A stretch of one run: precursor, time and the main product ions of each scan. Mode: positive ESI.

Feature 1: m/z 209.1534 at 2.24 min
strong (>30%): 123.0805 133.1011 151.1116
medium (5-30%): 107.0858 109.1015 121.1013 125.0961 173.1323 191.1432 209.1533

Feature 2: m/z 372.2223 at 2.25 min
strong (>30%): 133.0860 286.0096
medium (5-30%): 177.1122 285.0088 327.2032
weak (<5%): 181.0481 239.1466 255.1747

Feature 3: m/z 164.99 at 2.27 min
strong (>30%): 141.9783
medium (5-30%): 105.0338 116.9664 118.9632 123.0806 139.9820
weak (<5%): 100.9527 119.0858

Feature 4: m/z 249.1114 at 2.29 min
strong (>30%): 249.1117
medium (5-30%): 129.0701 131.0854 157.0648 159.0804 161.0963 187.0752 189.0908 204.0780 231.1011

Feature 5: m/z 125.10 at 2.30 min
strong (>30%): 107.0858 125.0962
weak (<5%): 105.0700 107.0496 109.0655

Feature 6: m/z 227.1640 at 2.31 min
strong (>30%): 109.1014 123.0805 125.0961 127.1117 151.1116 209.1534
medium (5-30%): 133.1012 149.1324 173.1324 191.1427

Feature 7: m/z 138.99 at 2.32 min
strong (>30%): 115.9702
medium (5-30%): 121.0286 121.1013
weak (<5%): 111.0806 114.9709

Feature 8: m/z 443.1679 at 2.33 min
strong (>30%): 233.0783
medium (5-30%): 149.0597 273.0232 291.0343

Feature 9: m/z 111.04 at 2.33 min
strong (>30%): 109.3504

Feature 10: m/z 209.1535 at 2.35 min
strong (>30%): 123.0805 125.0962 133.1012 151.1116 209.1534
medium (5-30%): 107.0858 109.0651 109.1015 149.1324 173.1325

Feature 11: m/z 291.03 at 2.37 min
strong (>30%): 220.9919 247.0076 273.0229 291.0341
medium (5-30%): 105.0337 116.9662 261.0233 268.0525
weak (<5%): 139.0389 149.0596

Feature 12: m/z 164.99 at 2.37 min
strong (>30%): 141.9783
medium (5-30%): 105.0337 116.9663 118.9631 121.0286 139.9822
weak (<5%): 100.9524 119.0856

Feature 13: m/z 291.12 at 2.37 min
strong (>30%): 220.9921 247.0078 273.0234 291.1200
medium (5-30%): 105.0337 116.9661 261.0236 268.0537
weak (<5%): 250.0439

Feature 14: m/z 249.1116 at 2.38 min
strong (>30%): 249.1117
medium (5-30%): 129.0699 131.0854 159.0802 161.0958 187.0751 189.0908 204.0779 231.1010
weak (<5%): 157.0647

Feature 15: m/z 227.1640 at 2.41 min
strong (>30%): 109.1014 123.0805 125.0961 127.1117 151.1116 209.1534
medium (5-30%): 133.1011 149.1324 173.1323 191.1428

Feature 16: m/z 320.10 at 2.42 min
strong (>30%): 116.9861 158.9964 167.0701 177.0067 187.0747 219.1012 249.1118
medium (5-30%): 159.0801 253.0387 271.0474

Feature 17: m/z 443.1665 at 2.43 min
strong (>30%): 233.0782
medium (5-30%): 149.0596 273.0233 291.0339
weak (<5%): 105.0338 247.0076

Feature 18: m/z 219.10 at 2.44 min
strong (>30%): 105.0338 174.0673 189.0908 201.0907 219.1013
medium (5-30%): 131.0854 141.0697 157.0646 159.0803 163.0275

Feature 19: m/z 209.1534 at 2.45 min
strong (>30%): 109.1015 123.0805 133.1012 151.1116 209.1534
medium (5-30%): 107.0857 121.1013 149.1324 173.1324 191.1429

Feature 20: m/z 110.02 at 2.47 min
strong (>30%): 110.0605 110.1049

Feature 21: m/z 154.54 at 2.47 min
strong (>30%): 105.0338 113.9639
medium (5-30%): 100.9913 106.0372 109.1015 119.0017 131.9743 140.0466 145.0172
weak (<5%): 137.0961

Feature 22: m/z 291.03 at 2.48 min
strong (>30%): 105.0338 220.9922 247.0078 273.0233 291.0340
medium (5-30%): 116.9665 261.0233
weak (<5%): 187.0079 204.9970 268.0542

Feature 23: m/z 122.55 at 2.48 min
strong (>30%): 105.0338 116.9664 117.9663
medium (5-30%): 100.0248

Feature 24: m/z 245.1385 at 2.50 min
strong (>30%): 125.0962 189.1120 245.1377
medium (5-30%): 107.0859 135.0805 153.0909 171.1013 199.0448 227.0588 227.1274

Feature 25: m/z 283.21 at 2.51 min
strong (>30%): 112.0872
medium (5-30%): 123.0416 223.1317 265.1420 283.2120
weak (<5%): 163.1114 165.0907 183.1012 205.1221 247.1335

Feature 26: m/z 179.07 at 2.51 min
strong (>30%): 147.0439 161.0596 179.0702
medium (5-30%): 105.0338 105.0702 116.9637 119.0493 133.0648 133.1013
weak (<5%): 146.0361

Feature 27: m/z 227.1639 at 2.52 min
strong (>30%): 109.1015 123.0806 151.1117 209.1535
medium (5-30%): 125.0962 127.1118 133.1013 149.1324 173.1323 191.1428

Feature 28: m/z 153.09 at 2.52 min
strong (>30%): 107.0858 109.1014 111.0807 125.0962 135.0803 135.1167 153.0909
medium (5-30%): 109.0652 117.0700 121.0284

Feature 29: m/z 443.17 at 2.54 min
strong (>30%): 233.0781
medium (5-30%): 105.0337 149.0596 247.0073 273.0232 291.0340
weak (<5%): 187.0077

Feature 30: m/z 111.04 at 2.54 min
strong (>30%): 111.0442 111.0807

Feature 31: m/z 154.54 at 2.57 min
strong (>30%): 105.0338
medium (5-30%): 100.9914 106.0372 109.1014 113.9638 119.0018 131.9740 137.0959 140.0467 145.0170

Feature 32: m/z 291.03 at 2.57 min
strong (>30%): 220.9921 247.0077 273.0232 291.0338
medium (5-30%): 105.0337 116.9661 261.0233
weak (<5%): 149.0597 202.9807 210.1573

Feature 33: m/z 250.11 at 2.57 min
strong (>30%): 160.0836 188.0786 190.0941 205.0811 232.1045
medium (5-30%): 105.0336 130.0728 132.0889 159.0802 162.0994

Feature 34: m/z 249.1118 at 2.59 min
strong (>30%): 249.1118
medium (5-30%): 129.0699 131.0855 159.0803 161.0960 171.0803 187.0752 189.0908 204.0778 231.1012

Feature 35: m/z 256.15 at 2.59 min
strong (>30%): 105.0338 143.0358 149.0599 163.0277 245.0692
medium (5-30%): 106.0370 171.0479 181.0386 221.1185 238.1452

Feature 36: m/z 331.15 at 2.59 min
strong (>30%): 137.0597 151.0753 163.0752 189.0908 227.1065 255.1012 285.1112
medium (5-30%): 149.0596 253.1215 287.1275

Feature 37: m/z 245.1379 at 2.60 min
strong (>30%): 125.0962 189.1119 245.1380
medium (5-30%): 107.0858 135.0804 143.1066 153.0909 171.1013 227.0584 227.1274

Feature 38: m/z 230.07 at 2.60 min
strong (>30%): 105.0338 197.0119
medium (5-30%): 145.0171 149.0595 163.0276 179.0014 181.0383 207.0538 215.0222

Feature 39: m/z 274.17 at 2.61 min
strong (>30%): 233.0779
medium (5-30%): 102.0680 105.0338 106.0372 133.0860 221.9933 223.0928 248.0098 251.0597 251.0870

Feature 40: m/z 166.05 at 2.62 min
strong (>30%): 105.0338 163.0276
medium (5-30%): 100.9911 106.0372 116.9664 119.0016 139.9823 142.9665 142.9787 145.0168

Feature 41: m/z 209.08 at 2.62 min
strong (>30%): 121.0649 145.0283 149.0596 177.0544 191.0700 209.0806
medium (5-30%): 103.0545 131.0491 133.1011 137.0960

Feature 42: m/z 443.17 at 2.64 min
strong (>30%): 233.0782 291.0339
medium (5-30%): 105.0337 149.0596 247.0077 273.0232
weak (<5%): 187.0077

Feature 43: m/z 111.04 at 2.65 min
strong (>30%): 111.0442 111.0807
medium (5-30%): 111.1081

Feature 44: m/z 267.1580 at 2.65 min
strong (>30%): 209.1170 267.1570
medium (5-30%): 123.0805 149.0960 167.1065 189.1274 191.1065 207.1379 231.1376 249.1482

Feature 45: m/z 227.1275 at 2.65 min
strong (>30%): 125.0962 189.1120 227.1275
medium (5-30%): 107.0858 109.1014 135.0804 171.1014
weak (<5%): 121.1012 153.0913 163.1117

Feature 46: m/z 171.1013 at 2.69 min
strong (>30%): 107.0858 125.0962
medium (5-30%): 101.0962 111.0808 135.0805
weak (<5%): 117.0702 153.0909 171.0998

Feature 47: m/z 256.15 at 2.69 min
strong (>30%): 105.0338 143.0358 163.0277 245.0693
medium (5-30%): 106.0373 149.0597 152.0410 171.0487 181.0377 227.0586

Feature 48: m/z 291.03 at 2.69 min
strong (>30%): 220.9921 247.0077 273.0233 291.0339
medium (5-30%): 105.0338 116.9664 261.0237 268.0538
weak (<5%): 250.0434

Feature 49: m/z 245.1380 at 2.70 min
strong (>30%): 125.0962 171.1013 189.1120 245.1380
medium (5-30%): 107.0857 135.0804 153.0910 227.0585 227.1274
weak (<5%): 109.1014

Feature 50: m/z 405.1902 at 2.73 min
strong (>30%): 167.0701
medium (5-30%): 131.0491 161.0596 163.0752 181.0856 193.0857 405.1878
weak (<5%): 107.0494 133.0646

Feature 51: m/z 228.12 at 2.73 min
strong (>30%): 149.0597
medium (5-30%): 105.0338 125.0963
weak (<5%): 189.1120

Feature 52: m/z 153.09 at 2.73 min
strong (>30%): 107.0858 111.0807 125.0962 135.0804 153.0909
medium (5-30%): 109.0651 109.1016 111.0443 117.0701 135.1169

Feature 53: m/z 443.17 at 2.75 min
strong (>30%): 149.0597 233.0781 273.0233 291.0339
medium (5-30%): 105.0337 187.0079 247.0079 295.1014 339.0919
weak (<5%): 303.0701

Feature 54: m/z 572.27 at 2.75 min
strong (>30%): 167.0702 193.0858
medium (5-30%): 161.0596 163.0752 179.0701 181.0857 233.1169 323.1273 355.1535
weak (<5%): 177.0908

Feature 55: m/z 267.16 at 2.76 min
strong (>30%): 191.1064 209.1171 249.1481 267.1566
medium (5-30%): 123.0805 149.0958 167.1064 189.1274 207.1378 231.1375

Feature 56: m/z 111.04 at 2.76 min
strong (>30%): 108.9093

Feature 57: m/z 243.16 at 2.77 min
strong (>30%): 111.0808 123.1170 137.1324 147.1168 165.1273 183.1380
medium (5-30%): 105.0699 107.0860 123.0805 207.1374

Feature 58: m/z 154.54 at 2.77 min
strong (>30%): 105.0339
medium (5-30%): 100.9914 106.0371 109.1015 113.9639 119.0018 131.9743 145.0170
weak (<5%): 137.0122 137.0960

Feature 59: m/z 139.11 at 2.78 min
strong (>30%): 115.9703 121.1014 139.1116
medium (5-30%): 116.9661 121.0286

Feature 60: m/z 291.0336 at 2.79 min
strong (>30%): 220.9921 247.0077 273.0232 291.0338
medium (5-30%): 105.0338 116.9663 261.0232
weak (<5%): 149.0595

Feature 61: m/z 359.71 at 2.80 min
strong (>30%): 133.0859 177.1121
medium (5-30%): 105.0338 144.0768 149.0596 221.1377 240.1116 283.1759 337.1693 337.6715

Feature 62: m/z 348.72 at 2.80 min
strong (>30%): 102.0679 133.0859
medium (5-30%): 124.0811 146.0936 177.1120

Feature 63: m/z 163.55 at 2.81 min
strong (>30%): 116.9664 139.9821
medium (5-30%): 100.9913 105.0338 117.9663 119.0017 140.9819

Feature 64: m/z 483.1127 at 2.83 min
strong (>30%): 149.0596
medium (5-30%): 105.0337 247.0075 273.0231 291.0338
weak (<5%): 361.0754

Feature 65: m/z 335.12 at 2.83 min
strong (>30%): 105.0338 207.0537 230.0696 267.0536
medium (5-30%): 149.0595 163.0276 197.0119 285.0640
weak (<5%): 215.0225 225.0641

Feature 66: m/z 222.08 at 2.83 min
strong (>30%): 105.0338 191.0763
medium (5-30%): 103.0243 147.0501 149.0597 165.0610 181.0341 199.0452 207.0501
weak (<5%): 176.1069

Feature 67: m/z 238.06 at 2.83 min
strong (>30%): 105.0338 149.0596
medium (5-30%): 150.9839 212.9842 220.9891
weak (<5%): 106.0370 182.9739 194.9735 200.9842

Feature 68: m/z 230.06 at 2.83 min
strong (>30%): 105.0338 197.0119
medium (5-30%): 145.0170 149.0596 163.0275 179.0013 207.0537 215.0224
weak (<5%): 100.9914 181.0378

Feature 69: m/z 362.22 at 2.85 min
strong (>30%): 102.0678 133.0858 149.0597 150.0628
medium (5-30%): 105.0338 106.0372 177.1126 248.0095 292.0352
weak (<5%): 125.0956

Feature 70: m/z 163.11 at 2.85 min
strong (>30%): 139.9820
medium (5-30%): 100.9913 105.0338 116.9663 119.0017
weak (<5%): 145.0170

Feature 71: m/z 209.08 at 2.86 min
strong (>30%): 109.0650 109.1014 121.0648 121.1012 135.1167 145.1010 149.0596 153.0908 163.1115 191.1064

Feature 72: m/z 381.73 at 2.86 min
strong (>30%): 133.0859 177.1119
medium (5-30%): 144.0769 221.1376 240.1115 283.1751 359.1835 359.6841
weak (<5%): 107.0496 363.1777

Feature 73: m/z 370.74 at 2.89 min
strong (>30%): 102.0680 133.0858 285.0093
medium (5-30%): 107.0493 124.0808 177.1117 223.0050 229.0745 268.9774 355.0691

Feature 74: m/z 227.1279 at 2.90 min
strong (>30%): 121.0285 121.1012 123.0805 135.1168 163.1116 181.1223 227.1271
medium (5-30%): 107.0857 109.1015 145.1009

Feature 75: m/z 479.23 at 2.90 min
strong (>30%): 107.0495
medium (5-30%): 131.0492 133.0649 145.0646 147.0804 149.0596 157.0648 173.0597 187.1115 199.0753

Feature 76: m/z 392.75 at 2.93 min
strong (>30%): 149.0232 150.0266
medium (5-30%): 102.0678 124.0807 133.0858 167.0342
weak (<5%): 177.1120 347.1725

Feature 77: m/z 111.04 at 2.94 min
strong (>30%): 111.0444 111.0807

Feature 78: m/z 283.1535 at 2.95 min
strong (>30%): 107.0494 183.1015 205.1223 223.1326 247.1327 265.1429 283.1510
medium (5-30%): 101.0601 137.0960 163.1114

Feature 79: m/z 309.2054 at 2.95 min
strong (>30%): 109.0648 121.1015 123.0805 125.0963 135.0805 163.1118 205.1219 273.1852 291.1573 309.2014

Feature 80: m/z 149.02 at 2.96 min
strong (>30%): 105.0338
medium (5-30%): 149.0234
weak (<5%): 121.0287 131.0492

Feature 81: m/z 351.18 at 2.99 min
strong (>30%): 235.0937 351.1761
medium (5-30%): 293.1352 293.1718 333.2031
weak (<5%): 123.0421 207.1351 251.1250 277.1044 333.1673

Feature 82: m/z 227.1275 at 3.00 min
strong (>30%): 111.0443 121.0285 135.1168 153.1273 163.1116 181.1222 227.1272
medium (5-30%): 121.1014 145.1011 165.0545

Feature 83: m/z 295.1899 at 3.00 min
strong (>30%): 107.0857 109.1012 121.1012 125.0598 149.1325 153.0911 167.1428 209.1171 277.1790 295.1872

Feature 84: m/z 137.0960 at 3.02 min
strong (>30%): 109.1014 119.0858 137.0961
medium (5-30%): 109.0650
weak (<5%): 107.0857 119.0494 122.0361

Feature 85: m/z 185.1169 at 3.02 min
strong (>30%): 121.1012 139.1116
medium (5-30%): 107.0858 111.1169 125.0961 149.0959 153.0543 157.1223 167.1064 185.1153

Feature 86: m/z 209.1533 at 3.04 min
strong (>30%): 107.0858 109.1014 111.0807 121.0650 133.1012 135.1168 149.0596 151.1116 153.0909 177.0545

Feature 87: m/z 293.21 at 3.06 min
strong (>30%): 107.0858 109.1016 119.0856 123.0806 125.0962 135.0805 135.1168 147.1167 149.0961 153.0910

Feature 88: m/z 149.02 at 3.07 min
strong (>30%): 105.0338 149.0233
medium (5-30%): 121.0286 131.0491
weak (<5%): 103.0544 121.1012

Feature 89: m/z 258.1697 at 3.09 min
strong (>30%): 155.1065
medium (5-30%): 104.0709 109.1014 119.0857 137.0962 222.1483 240.1589
weak (<5%): 113.0602 154.1225 181.1219

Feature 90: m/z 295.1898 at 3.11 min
strong (>30%): 127.1119 209.1171 295.1877
medium (5-30%): 121.1008 125.0598 155.1066 163.1113 167.1063 181.1219 191.1064

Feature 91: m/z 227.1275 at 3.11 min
strong (>30%): 127.0755 135.1168 145.1012 163.1117 227.1274
medium (5-30%): 107.0858 109.1016 121.1014 181.1222 209.1170

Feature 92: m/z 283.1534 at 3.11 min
strong (>30%): 107.0494 135.1168 149.0233 163.1116 227.1272
medium (5-30%): 107.0857 121.1012 145.1009 207.0653 283.1501

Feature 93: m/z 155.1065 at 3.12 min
strong (>30%): 109.1014 137.0960
medium (5-30%): 101.0600 113.0599 113.9639 119.0856 127.1117 155.1065
weak (<5%): 109.0652 131.9740

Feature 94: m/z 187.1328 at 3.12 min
strong (>30%): 123.1169 133.1012
medium (5-30%): 105.0703 109.1015 111.0806 141.1275 145.0643 151.1117 187.1319
weak (<5%): 169.1222

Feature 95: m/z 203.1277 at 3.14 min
strong (>30%): 121.1013 139.1116 203.1274
medium (5-30%): 107.0858 111.1170 119.0855 131.0854 138.9857 149.0959 185.1169

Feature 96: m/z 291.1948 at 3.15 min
strong (>30%): 119.0854 133.1013 135.0803 137.0961 145.1011 147.1166 215.1430 273.1844
medium (5-30%): 173.1334 291.1936

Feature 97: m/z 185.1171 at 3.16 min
strong (>30%): 121.1013 139.1116
medium (5-30%): 107.0858 111.1171 131.0855 149.0959 167.1070 185.1156
weak (<5%): 101.0600 119.0853

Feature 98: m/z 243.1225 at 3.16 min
strong (>30%): 133.1012 151.1117 161.0959 179.1065
medium (5-30%): 105.0702 107.0858 109.0284 119.0856 123.0806 189.0909

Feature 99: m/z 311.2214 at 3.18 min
strong (>30%): 107.0858 123.0804 125.0962 127.1118 155.1070 165.1273 175.1481 189.1271 193.1589 275.1999

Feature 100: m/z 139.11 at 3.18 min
strong (>30%): 115.9702 121.1014 139.1116
medium (5-30%): 116.9664 121.0287
weak (<5%): 113.9636 121.0645

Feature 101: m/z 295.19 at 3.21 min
strong (>30%): 209.1170
medium (5-30%): 121.1013 125.0598 127.1117 155.1065 163.1116 181.1220 191.1066 277.1795 295.1880

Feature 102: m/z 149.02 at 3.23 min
strong (>30%): 105.0338 149.0233
medium (5-30%): 121.0286 131.0493
weak (<5%): 107.0862 121.1012

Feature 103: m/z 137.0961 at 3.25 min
strong (>30%): 109.1014 137.0960
medium (5-30%): 109.0653 119.0855
weak (<5%): 103.9494 110.1337 117.0697 119.0493

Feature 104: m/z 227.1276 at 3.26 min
strong (>30%): 135.1167 163.1116 227.1273
medium (5-30%): 107.0858 109.1015 119.0855 121.1014 125.0961 145.1011 181.1219

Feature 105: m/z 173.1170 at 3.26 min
strong (>30%): 109.1014 119.0856 137.0960 150.0139 155.1064
medium (5-30%): 101.0600 113.0598 122.0193 127.1112 132.0040

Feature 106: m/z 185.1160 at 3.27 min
strong (>30%): 107.0856 121.1013 139.1121 185.1149
medium (5-30%): 111.0809 125.0962 149.0957 149.1327 167.1063 167.1427

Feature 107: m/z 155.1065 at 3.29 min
strong (>30%): 109.1014 119.0856 137.0962 155.1066
medium (5-30%): 101.0599 113.0599 113.9640 127.1118
weak (<5%): 109.0648

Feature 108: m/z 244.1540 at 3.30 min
strong (>30%): 163.1115 227.1274
medium (5-30%): 135.1167 181.1222
weak (<5%): 119.0862 145.1014

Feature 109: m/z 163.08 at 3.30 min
strong (>30%): 105.0338 139.9820
medium (5-30%): 116.9663

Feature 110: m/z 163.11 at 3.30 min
strong (>30%): 105.0338 139.9820
medium (5-30%): 116.9663

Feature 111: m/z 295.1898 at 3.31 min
strong (>30%): 209.1170
medium (5-30%): 121.1012 125.0598 127.1118 155.1064 163.1115 179.1066 181.1220 191.1065 277.1795

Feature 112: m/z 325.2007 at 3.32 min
strong (>30%): 107.0494 325.1971
medium (5-30%): 109.0651 123.0809 125.0961 131.0489 133.1011 135.0806 289.1795 307.1883

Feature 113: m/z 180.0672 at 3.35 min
strong (>30%): 105.0338
medium (5-30%): 115.0067 133.0173 151.0278 174.9846
weak (<5%): 138.9855 180.0667

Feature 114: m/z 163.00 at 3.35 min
strong (>30%): 105.0338
medium (5-30%): 139.9820
weak (<5%): 116.9662

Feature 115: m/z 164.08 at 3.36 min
strong (>30%): 105.0338 106.0371 140.9819 164.0786
medium (5-30%): 116.9664 117.9662 139.9820

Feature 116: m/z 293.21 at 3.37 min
strong (>30%): 105.0702 107.0858 123.0806 125.0962 127.1118 133.1013 155.1065 175.1480 189.1276 193.1585

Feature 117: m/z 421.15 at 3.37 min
strong (>30%): 421.1454
weak (<5%): 125.0963 299.1101 330.8699

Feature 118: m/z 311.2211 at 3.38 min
strong (>30%): 105.0702 107.0858 109.1014 125.0961 127.1117 155.1065 175.1480 189.1272 193.1586 275.2000

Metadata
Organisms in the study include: Homo sapiens, Felis catus
MS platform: qExactive
Preparation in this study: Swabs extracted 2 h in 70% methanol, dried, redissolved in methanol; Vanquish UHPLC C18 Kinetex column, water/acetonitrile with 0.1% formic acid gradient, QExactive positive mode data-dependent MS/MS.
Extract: 70% methanol swab extract
Method: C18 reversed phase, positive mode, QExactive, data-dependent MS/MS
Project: Fermentation Festival Samples GNPS
Accession: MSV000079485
